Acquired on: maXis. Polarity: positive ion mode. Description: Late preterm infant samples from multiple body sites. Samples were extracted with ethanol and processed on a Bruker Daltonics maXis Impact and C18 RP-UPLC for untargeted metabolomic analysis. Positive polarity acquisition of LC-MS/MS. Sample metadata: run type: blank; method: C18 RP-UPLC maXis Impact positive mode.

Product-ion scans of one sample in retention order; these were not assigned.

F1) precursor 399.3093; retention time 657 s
399.3102(999)|115.9648(111)|133.9760(91)|117.9593(60)|116.9733(58)|397.2963(42)|135.9710(39)|147.1155(37)|133.1029(31)

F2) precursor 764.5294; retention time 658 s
764.5283(999)|467.3087(120)|496.3333(119)|438.2890(102)|621.4212(97)|409.2694(94)|117.0919(92)|447.2913(81)|389.2501(74)|525.3560(73)
679.4620(72)|737.5016(70)|467.8096(70)|380.2477(66)|175.1333(63)|563.3763(59)|505.3362(56)|186.1241(45)|496.8304(44)|99.0808(42)
157.1067(42)|233.1734(41)

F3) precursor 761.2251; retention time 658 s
467.3100(999)|438.2886(988)|117.0926(704)|679.4610(666)|447.2933(656)|380.2475(629)|496.3328(530)|505.3312(528)|525.3518(500)|186.1273(496)
467.8148(488)|409.2670(482)|438.7926(474)|351.2271(431)|496.8297(430)|737.5024(422)|389.2504(402)|621.4185(398)|563.3777(374)|554.3696(373)
738.5061(369)|157.1210(364)

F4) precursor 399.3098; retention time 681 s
399.3093(999)|352.6783(123)|115.9648(122)|117.9586(49)|147.1195(46)|248.0721(42)|397.2981(36)|264.1000(35)|133.9751(33)|396.4575(31)

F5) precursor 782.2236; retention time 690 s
467.3092(999)|621.4186(757)|496.3272(690)|438.2870(619)|389.2493(535)|186.1230(514)|525.3525(514)|737.5021(503)|679.4676(485)|233.1743(478)
554.3702(464)|157.1211(462)|447.2936(457)|380.2416(453)|175.1337(448)|505.3327(448)|496.8338(446)|409.2634(423)|108.0863(348)|612.9125(320)
438.7839(302)|117.0903(293)

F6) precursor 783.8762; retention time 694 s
783.8752(999)|409.2685(146)|438.2870(135)|467.3123(108)|496.3338(98)|525.3530(93)|467.8138(90)|737.4966(81)|175.1337(78)|563.3751(71)
679.4660(69)|621.4156(66)|447.2989(57)|438.7927(56)|554.3637(55)|157.1050(53)|505.3326(51)|583.8986(51)|380.2473(49)|612.9261(49)
738.5012(43)|468.3121(42)

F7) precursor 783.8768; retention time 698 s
783.8754(999)|438.2901(148)|409.2645(143)|467.3065(102)|447.2943(100)|525.3505(99)|389.2537(97)|117.0902(94)|737.5057(87)|496.3235(86)
679.4646(77)|554.8688(74)|186.1231(74)|467.8130(71)|621.4216(70)|496.8342(66)|554.3691(64)|583.9030(59)|380.7480(56)|313.1989(54)
380.2427(53)|563.3782(53)

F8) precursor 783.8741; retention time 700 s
783.8754(999)|438.2879(129)|409.2657(94)|563.3773(92)|467.3115(73)|621.4188(69)|467.8103(66)|496.3289(63)|525.3536(59)|496.8320(58)
117.0902(55)|380.2472(53)|554.3708(52)|351.2319(48)|737.5113(45)|175.1344(44)|679.4634(41)|186.1247(41)|612.9213(40)|612.4109(39)
389.2565(37)|447.2928(37)

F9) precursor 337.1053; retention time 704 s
337.1050(999)|335.1815(163)|133.9728(40)|115.9641(32)

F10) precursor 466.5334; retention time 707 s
466.5347(999)|180.9893(69)

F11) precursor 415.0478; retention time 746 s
149.0595(999)|105.0337(370)|283.0257(241)|239.0009(186)|150.9844(133)|212.9869(117)|168.9959(74)|220.9900(56)|150.0640(52)|195.0100(45)
177.0007(44)|230.9947(44)|265.0142(34)|266.9138(33)|237.0038(32)|257.0093(27)|106.0369(25)|284.0230(22)|248.9010(21)
